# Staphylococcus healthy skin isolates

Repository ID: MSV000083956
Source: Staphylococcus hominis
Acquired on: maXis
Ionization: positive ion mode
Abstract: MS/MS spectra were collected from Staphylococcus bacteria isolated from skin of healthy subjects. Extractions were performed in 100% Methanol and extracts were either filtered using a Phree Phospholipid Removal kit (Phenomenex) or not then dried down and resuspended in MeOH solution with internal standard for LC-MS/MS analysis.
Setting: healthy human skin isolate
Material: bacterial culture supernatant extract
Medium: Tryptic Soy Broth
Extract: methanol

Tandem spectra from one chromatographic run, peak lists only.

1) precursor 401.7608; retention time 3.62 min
strong (>30%): 229.1519 116.0687
medium (5-30%): 223.1524 221.1043 334.1768 310.2110 156.0832 250.0967 330.1862 251.1448 364.2288 230.1539 362.1686 229.0889

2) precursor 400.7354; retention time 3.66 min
strong (>30%): 116.0711 362.1787 229.1556
medium (5-30%): 110.0712 334.1876 117.0724 215.1366 267.1320 120.0827 247.0917 179.1207 384.1861 137.0790 384.2086

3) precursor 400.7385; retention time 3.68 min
strong (>30%): 116.0707 362.1877
medium (5-30%): 229.1558 183.1451 110.0743 363.1881 187.1067 269.1804 261.1128 334.1787 347.1414 247.0726 253.1164 155.0662

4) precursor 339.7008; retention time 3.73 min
strong (>30%): 212.1194 116.0716 325.2016
medium (5-30%): 185.1078 213.1210 117.0743 223.0836 195.0915 240.1146 326.1990 183.0942 185.0668 308.1753 280.1775

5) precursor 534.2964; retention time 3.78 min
strong (>30%): 245.1129 229.1548
medium (5-30%): 246.1153 116.0705 531.3024 215.1413 213.1588 120.0804 155.0908 241.1559 342.1836 217.1310 244.1302 223.1477

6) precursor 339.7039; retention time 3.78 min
strong (>30%): 212.1183 116.0756
medium (5-30%): 338.1668 211.1525 293.1851 116.0591 244.0788 162.0836 193.1349 134.0071 263.1096 325.2052 292.2162 155.0569

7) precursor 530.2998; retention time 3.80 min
strong (>30%): 229.1539 530.2946
medium (5-30%): 244.1301 116.0724 195.1109 155.0795 259.1385 215.1402 229.1143 171.1066 284.1407 127.0887 528.3333 185.1656

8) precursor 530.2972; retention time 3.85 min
strong (>30%): 229.1512 230.1572
medium (5-30%): 116.0741 302.1484 127.0916 380.1775 246.1194 244.1177 512.2345 217.1175 213.0674 284.1379 292.1747 257.0843

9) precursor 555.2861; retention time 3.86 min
strong (>30%): 264.1331 236.1399 223.1098 215.1381 120.0810 200.1397
medium (5-30%): 360.1919 227.1038 326.1717 326.2131 116.0724 245.1344 318.1762 230.1558

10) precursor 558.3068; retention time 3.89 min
strong (>30%): 264.1339 360.1904 236.1349 229.1536 219.1129 116.0727 263.1323
medium (5-30%): 237.1419 215.1204 215.1374 183.1487 163.0458 245.1175 217.1383

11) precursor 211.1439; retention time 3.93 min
strong (>30%): 211.1467
medium (5-30%): 98.0593 153.0481 164.1453
weak (<5%): 193.0572

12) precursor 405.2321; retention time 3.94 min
strong (>30%): 244.1293 342.2147 261.1683 229.1321 86.0856
medium (5-30%): 322.1559 217.1421 331.6869 169.1023 298.1375 163.0755 158.0581 351.2104 157.0795

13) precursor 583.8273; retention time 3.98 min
strong (>30%): 344.1772 360.1906 229.1540 326.2114 259.1240
medium (5-30%): 242.1558 231.1183 345.1818 342.1780 361.1952 247.1360 245.1244 455.2649 427.2664

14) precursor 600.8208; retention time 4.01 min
strong (>30%): 229.1548 383.2321 411.2224 348.2024
medium (5-30%): 296.1692 263.1443 384.2324 217.1278 155.0842 215.0855 326.2097 127.0876 575.2627 183.1442

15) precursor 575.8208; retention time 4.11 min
strong (>30%): 344.1797 229.1537 116.0702 245.1184 200.1384 225.1598 343.1835
medium (5-30%): 263.1362 345.1844 251.1514 326.2141 245.0917 227.0978 213.1277

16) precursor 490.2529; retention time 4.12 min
strong (>30%): 229.1521
medium (5-30%): 263.1361 116.0698 359.1592 279.1380 261.1226 309.1524 223.1225 357.1921 334.0768 488.1990 228.1273 183.1465 375.1815

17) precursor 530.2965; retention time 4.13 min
strong (>30%): 229.1529 230.1591 116.0712 215.1349
medium (5-30%): 376.2223 321.1379 213.1224 188.1436 230.1090 225.0530 382.3000 249.0948 334.1768 381.1613

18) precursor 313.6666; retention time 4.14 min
strong (>30%): 273.1322 301.1290 116.0685
medium (5-30%): 206.0546 178.0598 274.1314 160.0479 302.1329 183.1497 200.1649 188.0419 86.0973 201.1625
weak (<5%): 217.0690

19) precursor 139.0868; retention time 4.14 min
strong (>30%): 139.0883
medium (5-30%): 121.0734 109.0746 110.0772
weak (<5%): 92.0556

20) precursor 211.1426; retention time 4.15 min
strong (>30%): 211.1403
weak (<5%): 135.1158 183.1450 167.1174 184.1511 195.1320

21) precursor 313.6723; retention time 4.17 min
strong (>30%): 116.0710 273.1326 301.1297 206.0567
medium (5-30%): 274.1361 178.0582 302.1342 183.1477 117.0742 200.1576 295.2243 205.0736 211.1443 87.1037

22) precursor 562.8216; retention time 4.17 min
strong (>30%): 344.1823 229.1592 199.1425 245.1180 455.2564 199.1114
medium (5-30%): 295.1645 342.1825 217.1266 116.0730 171.1456 118.0887 326.1683 168.1016

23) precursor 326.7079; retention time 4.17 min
strong (>30%): 244.1312 227.1066 283.0550 169.1347 185.1602
medium (5-30%): 147.0775 245.1213 101.0668 286.2567 226.1101 213.1571 173.1474 241.1670 197.0882

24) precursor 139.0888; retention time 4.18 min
strong (>30%): 139.0856
medium (5-30%): 121.0794 109.0802
weak (<5%): 91.0520 110.0771 120.0479

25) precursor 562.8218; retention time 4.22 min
strong (>30%): 344.1794 229.1541 227.1012
medium (5-30%): 245.1290 116.0677 118.0863 230.1516 171.1486 472.2412 244.1286 199.1380 199.1059 217.1196 167.1229

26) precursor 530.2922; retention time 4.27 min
strong (>30%): 229.1550
medium (5-30%): 527.2839 230.1625 376.2091 230.1131 120.0742 272.1425 174.0925 155.0823 528.2850 223.1251 449.3158 281.0814 283.1058

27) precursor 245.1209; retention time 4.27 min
strong (>30%): 132.1054 217.1214 159.0887 120.0841
medium (5-30%): 226.1173

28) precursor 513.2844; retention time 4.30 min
strong (>30%): 245.1147 229.1542 213.1207
medium (5-30%): 199.1416 301.1854 246.1105 215.1481 365.1669 261.1251 455.2735 196.0999 414.2276 171.1493 356.2034

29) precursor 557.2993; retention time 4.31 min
strong (>30%): 245.1093 263.1346 360.1890
medium (5-30%): 455.2575 246.1186 287.1696 342.1787 288.1826 215.1398 160.1084 427.2585 295.1117 314.1866 394.1400

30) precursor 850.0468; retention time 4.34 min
strong (>30%): 807.9901 850.0577
medium (5-30%): 808.9890 314.1849 245.1172 451.9465 244.1305 344.1746 563.9585 116.0701 284.1236 320.9354 236.1098 848.5206
